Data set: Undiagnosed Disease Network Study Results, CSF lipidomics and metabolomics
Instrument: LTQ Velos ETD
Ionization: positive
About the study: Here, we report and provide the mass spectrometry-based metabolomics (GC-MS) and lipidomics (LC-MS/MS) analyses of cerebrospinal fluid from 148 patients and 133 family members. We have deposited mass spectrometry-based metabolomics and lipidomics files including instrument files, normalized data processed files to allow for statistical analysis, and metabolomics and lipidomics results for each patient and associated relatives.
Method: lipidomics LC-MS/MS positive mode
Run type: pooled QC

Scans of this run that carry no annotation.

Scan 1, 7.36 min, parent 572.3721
[124.9554 1]
[134.0127 2]
[152.0320 3]
[170.0832 6]
[171.0691 2]
[184.0254 100]
[419.4753 1]
[420.3026 11]
[421.3152 5]
[552.3722 5]
[553.5928 12]
[554.3373 98]
[555.2774 3]

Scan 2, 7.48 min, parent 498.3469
[104.1092 7]
[105.0818 4]
[184.0500 25]
[185.0488 10]
[186.0228 7]
[377.7142 1]
[478.3639 5]
[479.3680 39]
[480.3089 100]
[481.1907 3]
[489.8225 8]

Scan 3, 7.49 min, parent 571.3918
[133.0273 2]
[134.0302 9]
[152.0555 21]
[153.0591 3]
[170.0666 45]
[171.0639 10]
[177.1264 2]
[210.1028 5]
[371.2342 75]
[372.2154 29]
[419.3048 13]
[420.3226 96]
[433.3802 3]
[511.3556 3]
[551.4344 4]
[552.4191 38]
[553.4366 100]
[554.4405 39]

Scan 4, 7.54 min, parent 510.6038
[133.0847 6]
[134.0909 5]
[150.0858 3]
[162.1113 9]
[163.1175 48]
[164.1237 31]
[184.0741 4]
[190.0842 2]
[191.0904 40]
[191.1125 2]
[192.0965 100]
[192.1184 2]
[192.1230 2]
[193.1025 36]
[209.1233 3]
[210.1295 72]
[211.1338 3]
[510.6037 2]

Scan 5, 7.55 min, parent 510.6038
[133.1114 1]
[134.1144 2]
[149.1566 2]
[150.0657 2]
[162.1267 4]
[163.0926 12]
[164.1051 3]
[184.0560 4]
[191.0743 16]
[192.0432 37]
[193.0545 13]
[209.2601 6]
[210.0942 100]
[211.0777 6]
[389.4665 2]
[463.5661 23]
[492.5617 63]
[493.3997 5]

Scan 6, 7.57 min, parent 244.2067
[167.1773 13]
[184.1480 6]
[185.1856 8]
[199.0398 7]
[226.1870 100]
[227.0925 37]

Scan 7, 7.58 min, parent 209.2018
[68.9685 2]
[83.0903 2]
[85.0797 1]
[113.1170 3]
[127.1617 1]
[133.1588 4]
[139.1133 24]
[149.0240 38]
[151.1590 16]
[152.1285 12]
[163.1220 7]
[167.1787 30]
[173.1738 5]
[181.1229 6]
[182.1998 42]
[191.0728 100]
[192.1466 15]

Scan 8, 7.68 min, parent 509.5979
[133.0845 9]
[134.0908 3]
[136.1066 2]
[149.0794 3]
[150.0860 3]
[161.1055 1]
[162.1112 31]
[163.1175 58]
[164.1237 20]
[173.0796 2]
[190.0841 9]
[191.0903 81]
[191.1121 3]
[192.0965 100]
[193.1026 23]
[209.1231 46]
[210.1294 48]
[509.5985 2]

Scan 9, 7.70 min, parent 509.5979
[133.1250 3]
[134.0714 2]
[148.1727 2]
[149.1371 3]
[150.0961 3]
[162.1097 15]
[163.1238 15]
[164.1882 3]
[190.0768 6]
[191.0669 44]
[192.0911 52]
[193.1059 12]
[209.1193 90]
[210.1134 100]
[211.0905 4]
[327.3144 2]
[449.2175 4]
[473.2630 2]

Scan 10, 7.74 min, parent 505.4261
[159.0782 8]
[188.0316 13]
[189.0374 17]
[206.0612 46]
[411.2574 3]
[417.3088 3]
[445.2479 17]
[446.2939 15]
[447.3583 71]
[459.5448 33]
[469.3854 19]
[470.3893 3]
[473.3272 4]
[476.4923 15]
[486.4195 7]
[487.4931 100]
[488.3278 32]
[496.9124 5]

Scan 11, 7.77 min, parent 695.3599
[289.7297 1]
[325.3064 2]
[501.4207 3]
[504.3591 1]
[509.4302 4]
[537.4909 3]
[633.5865 2]
[637.1134 3]
[646.1111 3]
[655.4218 2]
[656.8267 2]
[659.1080 4]
[663.6157 2]
[678.5748 2]
[686.7386 100]
[687.4704 2]
[689.8436 3]
[690.6713 1]

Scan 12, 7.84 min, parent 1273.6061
[469.1747 2]
[525.2149 12]
[581.3250 37]
[637.3596 100]
[638.0234 3]

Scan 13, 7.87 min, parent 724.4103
[389.1877 28]
[453.1932 20]
[493.5839 25]
[517.1915 20]
[637.6326 78]
[638.4243 100]
[659.4785 24]
[668.1378 24]
[669.4223 23]
[675.4962 20]
[678.5065 20]
[684.7655 22]
[688.8484 36]
[689.9452 30]
[692.7068 20]
[702.2527 23]
[706.3599 70]
[707.2041 74]

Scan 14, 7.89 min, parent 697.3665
[97.1282 8]
[147.0367 8]
[212.8322 8]
[268.2095 7]
[270.1922 9]
[302.7427 8]
[395.1378 9]
[429.1433 8]
[472.0961 8]
[525.1642 17]
[527.1811 10]
[581.2361 19]
[610.2981 8]
[637.3267 9]
[648.6482 9]
[659.2908 100]
[660.2742 9]

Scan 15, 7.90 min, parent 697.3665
[545.4380 1]
[636.2367 2]
[637.3433 100]
[638.3541 12]
[639.6503 1]
[659.3179 42]
[660.4142 11]
[667.5558 3]
[678.6042 2]
[679.4604 3]
[680.7164 1]
[688.5535 19]
[689.3522 2]

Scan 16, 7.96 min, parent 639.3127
[147.1172 1]
[337.0260 3]
[338.0288 3]
[339.0299 2]
[393.0881 4]
[394.0912 8]
[395.0926 7]
[470.1245 2]
[471.1259 2]
[525.1750 3]
[526.1855 15]
[527.1880 29]
[581.2446 1]
[582.2482 23]
[583.2510 100]
[639.3149 15]

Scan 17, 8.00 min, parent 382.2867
[134.0605 7]
[135.0639 6]
[152.0712 100]
[153.0747 83]
[154.0766 35]
[382.2871 5]

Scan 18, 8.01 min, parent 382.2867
[134.0531 8]
[135.0427 6]
[136.0767 2]
[152.0437 100]
[153.0433 81]
[154.0392 37]
[382.2875 4]

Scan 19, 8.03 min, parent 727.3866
[187.8666 3]
[313.1191 5]
[338.2284 2]
[359.3239 2]
[369.1847 34]
[469.0970 4]
[522.9910 2]
[544.6199 2]
[557.2080 18]
[563.5966 3]
[613.2715 77]
[614.2640 4]
[640.2954 2]
[664.2955 2]
[669.3345 100]
[670.3430 10]
[722.6016 2]
[727.3901 6]

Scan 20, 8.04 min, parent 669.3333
[181.0268 18]
[189.0319 3]
[227.0479 3]
[245.0949 8]
[283.1106 12]
[297.1266 2]
[313.1215 30]
[339.1736 3]
[353.1895 3]
[369.1844 100]
[370.1874 7]
[383.2000 3]
[501.1464 4]
[557.2086 53]
[558.2118 5]
[613.2718 92]
[614.2767 10]
[669.3351 42]

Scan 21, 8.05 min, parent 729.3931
[185.8138 3]
[210.7515 3]
[283.1116 4]
[313.1230 7]
[314.1221 4]
[369.1840 28]
[370.1871 26]
[371.1896 5]
[557.2037 10]
[558.2130 21]
[559.2155 7]
[581.2407 3]
[613.2721 26]
[614.2754 81]
[615.2780 43]
[669.3325 13]
[670.3368 100]
[671.3400 61]

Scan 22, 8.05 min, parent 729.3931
[669.6149 23]
[670.4215 100]
[671.3494 26]

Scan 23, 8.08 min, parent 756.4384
[93.0468 5]
[93.0749 5]
[267.2099 5]
[319.9365 5]
[369.1849 40]
[514.8752 5]
[519.5371 6]
[526.1623 5]
[531.4297 6]
[557.2196 14]
[585.6873 5]
[613.2703 93]
[669.3352 100]

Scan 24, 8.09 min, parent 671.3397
[181.0269 26]
[182.0304 6]
[245.0951 10]
[283.1107 11]
[284.1141 10]
[313.1216 27]
[314.1250 24]
[315.1270 8]
[369.1846 69]
[370.1876 97]
[371.1902 37]
[557.2089 14]
[558.2128 57]
[559.2151 38]
[613.2713 11]
[614.2756 100]
[615.2778 83]
[671.3411 45]

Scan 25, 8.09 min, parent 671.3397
[369.2547 4]
[370.2459 5]
[557.3033 2]
[558.2938 6]
[559.2670 1]
[614.2050 100]
[615.0831 23]

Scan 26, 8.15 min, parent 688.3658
[96.9877 10]
[137.8682 8]
[167.8746 7]
[184.0741 100]
[216.8290 7]
[256.2501 8]
[278.0515 8]
[297.9126 14]
[357.7787 8]
[369.7120 8]
[406.8153 9]
[414.7618 10]
[514.8542 9]
[640.3915 8]
[647.0891 9]

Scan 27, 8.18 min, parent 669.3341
[181.0268 17]
[189.0320 3]
[227.0477 3]
[239.0478 1]
[241.0635 2]
[245.0948 7]
[257.0583 1]
[283.1105 11]
[297.1269 2]
[313.1213 29]
[339.1736 3]
[353.1890 3]
[369.1843 100]
[383.2003 4]
[501.1458 4]
[557.2083 52]
[613.2715 97]
[669.3348 45]

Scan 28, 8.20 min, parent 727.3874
[92.0859 4]
[102.8602 5]
[115.8419 4]
[193.0205 4]
[242.2690 5]
[261.1727 5]
[289.7705 4]
[365.3670 4]
[369.1845 31]
[419.7402 6]
[491.3211 5]
[543.0817 6]
[557.2017 28]
[613.2714 66]
[669.3329 100]

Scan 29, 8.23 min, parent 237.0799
[113.0950 2]
[137.0714 8]
[139.1544 2]
[141.0240 3]
[147.0897 3]
[159.1916 2]
[163.1322 4]
[166.2082 1]
[169.1890 4]
[177.1498 7]
[178.1826 2]
[183.1704 1]
[191.0549 6]
[195.2077 6]
[209.1487 3]
[219.2008 100]
[220.1833 6]

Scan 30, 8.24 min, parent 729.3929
[669.4874 16]
[670.3936 100]
[671.3900 52]
[711.2999 2]

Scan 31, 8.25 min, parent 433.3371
[133.0846 2]
[134.0908 3]
[136.1064 4]
[162.1112 18]
[163.0956 4]
[163.1174 65]
[164.1015 4]
[190.1061 4]
[191.1125 9]
[192.0966 4]
[204.0997 6]
[205.1060 100]
[206.1120 92]
[223.1389 61]
[372.3106 6]
[373.3166 22]
[414.3210 2]
[415.3308 4]

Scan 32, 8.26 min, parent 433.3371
[133.1313 1]
[163.1389 2]
[204.1125 1]
[205.1381 15]
[206.1210 11]
[223.1609 100]
[372.3232 6]
[373.3212 14]
[400.3688 23]
[401.3082 62]
[401.9342 1]
[414.4023 10]
[415.3738 16]

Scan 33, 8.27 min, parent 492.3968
[152.0714 100]
[240.7888 17]
[305.3239 19]
[355.7034 17]
[371.7389 18]
[433.2735 81]
[484.5014 19]

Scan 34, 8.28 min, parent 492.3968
[113.0940 9]
[239.1054 14]
[265.1606 9]
[287.2708 8]
[380.2627 100]
[432.2019 24]
[433.2917 56]
[434.3045 35]
[447.4426 42]
[450.0764 10]
[456.3649 8]
[457.4258 14]
[462.6597 8]
[463.4275 13]
[474.3844 43]
[475.3395 94]
[483.2285 13]
[483.9883 12]

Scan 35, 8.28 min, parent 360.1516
[133.0362 49]
[150.0552 100]
[240.2739 3]
[241.2067 6]
[285.1592 4]
[287.1805 5]
[296.1962 4]
[300.1765 7]
[302.1883 4]
[311.0641 44]
[312.3732 17]
[324.2593 5]
[325.1312 10]
[328.3632 40]
[341.3074 5]
[343.0265 98]
[343.8529 5]
[350.9729 6]

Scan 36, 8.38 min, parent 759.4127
[184.0742 5]
[189.0314 1]
[241.0635 7]
[245.0947 10]
[301.1576 3]
[315.1373 1]
[345.1470 1]
[371.2000 5]
[401.2103 100]
[402.2136 10]
[645.2966 2]
[701.3596 38]
[702.3646 8]
[759.4159 2]

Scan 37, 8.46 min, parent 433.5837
[98.9842 1]
[120.0812 5]
[121.0840 2]
[133.1086 100]
[134.1117 1]
[162.1108 3]
[163.1173 10]
[166.0868 9]
[167.0904 4]
[191.1126 1]
[204.0989 1]
[205.1058 16]
[206.1121 14]
[223.1387 13]
[373.3159 5]
[415.3598 2]

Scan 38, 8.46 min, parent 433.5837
[120.0904 1]
[133.0537 37]
[134.1551 1]
[166.0401 6]
[167.1310 4]
[205.0794 3]
[206.0676 2]
[223.1064 20]
[373.3119 3]
[388.1950 1]
[400.3586 5]
[401.3101 12]
[415.4914 100]
[416.2558 5]

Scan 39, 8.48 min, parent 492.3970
[282.1510 68]
[362.3130 12]
[404.0962 12]
[405.2513 11]
[432.2774 28]
[433.2633 37]
[434.2956 19]
[435.0823 13]
[436.3176 11]
[447.5204 51]
[449.2453 19]
[456.2927 16]
[457.3145 19]
[464.1811 16]
[474.4496 71]
[475.3124 100]
[483.3618 38]
[484.0920 30]

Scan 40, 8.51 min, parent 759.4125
[133.0869 1]
[189.0324 2]
[241.0632 7]
[245.0949 12]
[283.2640 6]
[284.2696 3]
[301.1559 3]
[315.1375 2]
[345.1493 1]
[371.1992 5]
[401.2101 100]
[417.1389 1]
[645.2937 2]
[701.3593 34]

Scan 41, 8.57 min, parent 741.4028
[134.1183 4]
[170.0566 38]
[171.0610 6]
[184.0745 3]
[219.1751 100]
[220.1784 54]
[221.1809 4]
[303.1673 46]
[304.1707 17]
[309.2800 7]
[369.1845 8]
[521.3356 43]
[522.3381 88]
[523.3422 15]
[571.2247 4]
[627.2864 18]
[683.3484 26]
[722.4960 4]

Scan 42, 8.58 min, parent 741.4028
[170.1298 2]
[219.1176 12]
[220.1231 7]
[303.0833 5]
[304.2254 3]
[309.1989 3]
[495.3326 2]
[521.2872 21]
[522.2977 39]
[523.3156 10]
[656.3874 2]
[681.3985 4]
[683.3152 100]
[697.2398 3]
[705.3218 2]
[722.8146 7]
[723.6246 8]
[724.5524 3]

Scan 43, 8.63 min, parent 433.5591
[90.0552 2]
[91.0615 2]
[114.0667 4]
[133.0837 100]
[133.1070 3]
[146.0934 2]
[152.0715 12]
[153.0750 5]

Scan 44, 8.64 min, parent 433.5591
[133.0731 100]
[134.0667 10]
[152.0538 47]
[153.0550 21]
[284.2574 5]
[415.4912 29]

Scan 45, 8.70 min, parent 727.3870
[327.3351 4]
[481.1693 5]
[539.5067 4]
[543.4561 5]
[597.2076 3]
[615.3519 4]
[642.2682 5]
[651.5229 3]
[656.4279 4]
[666.8406 5]
[667.4861 17]
[668.3918 6]
[669.3232 100]
[671.3698 23]
[708.3398 8]
[709.4753 15]
[710.5597 5]
[717.8730 6]

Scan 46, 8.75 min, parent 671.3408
[369.1931 3]
[370.1879 4]
[557.2375 1]
[558.2230 4]
[559.2034 2]
[614.2098 100]
[615.1420 29]

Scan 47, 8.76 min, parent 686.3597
[133.0863 100]
[177.1125 23]
[291.8239 5]
[340.3167 6]
[341.1896 7]
[496.2883 8]
[502.1290 6]
[547.1984 6]
[558.1938 8]
[615.7093 6]
[640.1113 6]
[640.1680 6]
[641.3632 9]

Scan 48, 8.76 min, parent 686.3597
[309.2386 1]
[343.2928 2]
[431.1723 1]
[454.5264 1]
[459.2473 10]
[468.2724 1]
[571.3371 1]
[581.4616 2]
[598.2272 1]
[625.5186 2]
[626.2740 1]
[627.4985 3]
[628.6023 2]
[630.3298 2]
[641.3383 2]
[651.3842 2]
[668.4385 11]
[669.5167 100]

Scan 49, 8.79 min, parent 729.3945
[267.0389 1]
[473.0954 1]
[503.1531 1]
[613.3290 2]
[614.3710 3]
[639.4838 2]
[644.6995 1]
[655.4919 2]
[669.3350 25]
[670.4611 30]
[671.3610 100]
[672.0549 5]
[673.1750 4]
[685.8461 1]
[697.6524 1]
[710.5235 3]
[711.5303 7]
[712.4734 3]

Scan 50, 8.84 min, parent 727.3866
[228.0419 5]
[271.0628 8]
[307.2637 3]
[385.2950 7]
[410.7152 5]
[467.4827 3]
[478.2080 4]
[499.4078 5]
[521.2328 3]
[539.3423 5]
[613.2303 7]
[615.4529 4]
[639.4843 3]
[654.2761 8]
[667.4474 10]
[669.2964 100]
[670.3832 4]
[671.2727 7]

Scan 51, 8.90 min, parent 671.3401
[181.0268 22]
[182.0300 6]
[245.0953 6]
[283.1104 9]
[284.1140 6]
[313.1214 21]
[314.1245 21]
[315.1263 9]
[369.1843 55]
[370.1874 82]
[371.1900 47]
[557.2070 9]
[558.2123 40]
[559.2147 47]
[613.2668 6]
[614.2751 65]
[615.2772 100]
[671.3383 57]

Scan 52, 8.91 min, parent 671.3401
[369.2306 3]
[370.1583 4]
[371.1584 3]
[557.1616 1]
[558.1838 3]
[559.2167 5]
[575.3954 2]
[593.3544 4]
[611.3662 1]
[613.3251 7]
[614.3146 55]
[615.2645 100]
[615.9478 4]
[621.4142 2]
[639.2882 3]
[653.4890 5]
[654.5430 3]

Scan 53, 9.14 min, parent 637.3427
[165.0319 14]
[229.1000 3]
[239.0845 2]
[241.0638 8]
[297.1266 12]
[337.0258 2]
[353.1895 100]
[393.0886 5]
[469.1217 1]
[469.1601 2]
[525.1584 6]
[525.2254 24]
[581.2870 92]
[637.3457 98]

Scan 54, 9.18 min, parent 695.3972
[353.1884 4]
[581.2805 15]
[637.3441 100]
[695.3968 61]

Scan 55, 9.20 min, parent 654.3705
[115.1498 4]
[134.0606 14]
[152.0711 100]
[184.0741 37]
[185.0771 7]
[217.1518 4]
[309.2783 6]
[310.2852 5]
[393.7860 5]
[423.3739 4]
[467.2185 4]
[525.4102 5]
[538.6000 5]
[552.5261 5]
[583.3653 5]

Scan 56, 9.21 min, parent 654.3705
[184.1586 4]
[185.0729 2]
[283.3009 4]
[310.3071 3]
[402.4084 3]
[436.1672 3]
[568.9271 3]
[569.6559 7]
[572.4357 3]
[594.4516 6]
[596.3402 7]
[598.3774 5]
[610.6132 5]
[618.7226 2]
[622.8260 4]
[636.7080 18]
[637.4121 100]
[638.1301 3]

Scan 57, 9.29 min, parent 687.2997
[147.1175 2]
[189.1646 1]
[198.9930 19]
[239.0480 2]
[245.0949 2]
[275.0243 1]
[331.0873 24]
[387.1504 66]
[519.1120 15]
[575.1748 80]
[631.2374 100]
[687.3004 22]

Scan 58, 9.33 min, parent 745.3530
[357.4185 3]
[503.3702 4]
[615.4076 5]
[659.1420 4]
[660.3300 7]
[661.3046 3]
[684.7814 9]
[685.5711 17]
[686.7910 15]
[689.2439 4]
[701.4839 14]
[702.4583 15]
[707.0446 3]
[708.9145 4]
[711.9280 4]
[713.3951 4]
[727.5292 100]
[728.6635 44]

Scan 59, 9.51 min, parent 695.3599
[184.0804 100]
[185.1530 11]
[263.1676 12]
[307.2257 10]
[413.2834 15]
[414.2798 25]
[449.3908 9]
[565.0746 16]
[577.2845 10]
[605.5140 11]
[607.5633 9]
[621.2035 13]
[635.4242 39]
[637.3065 21]
[651.4017 16]
[663.4420 9]
[677.3005 38]
[678.3762 13]

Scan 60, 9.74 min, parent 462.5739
[117.1329 1]
[143.0339 31]
[144.1261 1]
[145.0125 77]
[146.0458 3]
[162.0918 2]
[302.3707 2]
[402.4878 2]
[429.6728 8]
[430.5261 57]
[431.1573 1]
[444.4975 15]
[445.4972 100]

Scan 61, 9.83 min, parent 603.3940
[357.2766 10]
[454.2997 13]
[473.3744 14]
[485.2593 10]
[515.2484 21]
[516.7879 13]
[518.0549 20]
[519.0374 16]
[529.1597 13]
[543.2493 66]
[545.2127 68]
[546.0403 11]
[557.1866 11]
[559.3246 19]
[567.3077 22]
[584.7401 35]
[585.4598 100]
[586.4902 72]

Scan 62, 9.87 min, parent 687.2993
[147.1176 2]
[189.1649 1]
[198.9932 21]
[239.0480 3]
[245.0952 2]
[275.0253 2]
[331.0877 25]
[332.0913 1]
[387.1509 69]
[388.1543 5]
[519.1129 15]
[520.1146 1]
[575.1757 79]
[576.1790 8]
[631.2384 100]
[632.2433 12]
[687.3016 23]

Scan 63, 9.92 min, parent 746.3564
[184.0921 2]
[560.5654 1]
[631.3234 1]
[643.3812 2]
[687.3268 100]
[688.3474 51]
[728.7163 9]
[729.6551 3]

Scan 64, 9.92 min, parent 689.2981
[198.9932 11]
[200.9899 24]
[239.0478 4]
[331.0874 7]
[332.0910 7]
[333.0848 27]
[387.1508 14]
[388.1541 18]
[389.1480 69]
[520.1156 5]
[521.1103 18]
[575.1764 6]
[576.1788 23]
[577.1730 87]
[631.2369 3]
[632.2416 26]
[633.2363 100]
[689.2997 20]

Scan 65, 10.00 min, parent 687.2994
[147.1175 2]
[198.9930 19]
[239.0475 2]
[245.0946 2]
[275.0243 2]
[331.0873 22]
[387.1505 66]
[519.1122 15]
[575.1752 76]
[631.2379 100]
[687.3009 23]

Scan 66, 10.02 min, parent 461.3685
[133.0843 3]
[134.0907 4]
[136.1064 4]
[162.1112 19]
[163.0956 4]
[163.1174 63]
[164.1014 4]
[190.1062 4]
[191.1124 8]
[192.0965 4]
[204.0999 6]
[205.1059 100]
[206.1120 94]
[223.1389 61]
[400.3413 5]
[401.3478 21]
[442.3527 2]
[443.3618 4]

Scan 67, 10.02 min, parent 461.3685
[163.1251 3]
[204.0638 2]
[205.1060 20]
[206.1082 15]
[222.2769 7]
[223.1414 100]
[400.3461 7]
[401.3667 19]
[428.4474 25]
[429.3541 68]
[442.3795 11]
[443.3815 18]

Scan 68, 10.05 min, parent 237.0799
[105.0642 2]
[107.1163 1]
[123.1491 5]
[135.0134 3]
[153.0612 2]
[159.1524 8]
[165.0671 3]
[166.1768 4]
[179.1702 20]
[181.0511 5]
[191.2286 11]
[194.1585 1]
[195.1418 22]
[205.1623 4]
[209.1068 4]
[219.1481 100]
[220.1527 6]
[223.0589 1]

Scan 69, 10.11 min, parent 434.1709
[132.1721 1]
[134.0427 4]
[152.0335 24]
[206.1555 4]
[237.0627 24]
[311.1752 1]
[312.3766 1]
[373.9359 2]
[385.0968 100]
[415.6812 3]
[416.9751 39]

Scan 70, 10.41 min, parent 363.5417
[90.1263 100]
[241.1780 14]
[275.9480 15]
[310.9465 16]
[346.4127 25]
[346.6660 18]
[346.6838 20]

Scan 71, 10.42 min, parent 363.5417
[133.1028 5]
[149.1186 9]
[151.0964 6]
[152.1695 5]
[153.2006 4]
[195.1455 4]
[209.1654 5]
[247.1312 22]
[265.2834 5]
[289.1712 5]
[303.2742 13]
[305.0941 18]
[307.2629 19]
[321.1812 4]
[328.1837 4]
[331.3229 5]
[344.7083 100]
[347.9922 6]

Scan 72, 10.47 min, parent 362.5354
[90.1263 100]
[186.0421 40]
[261.1686 45]
[310.2010 52]

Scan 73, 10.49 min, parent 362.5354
[99.1343 4]
[115.1299 6]
[133.0487 31]
[137.1358 4]
[151.0732 100]
[152.0600 51]
[157.1814 5]
[185.1065 4]
[186.1763 4]
[211.1898 4]
[285.2199 5]
[299.3453 6]
[300.2581 26]
[302.1587 13]
[305.1631 11]
[306.1362 30]
[327.0918 7]
[346.1780 84]

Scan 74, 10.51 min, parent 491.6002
[133.1038 1]
[191.1190 4]
[228.0683 1]
[431.2531 1]
[473.4653 1]
[474.2651 1]
[483.0498 1]
[491.5999 100]
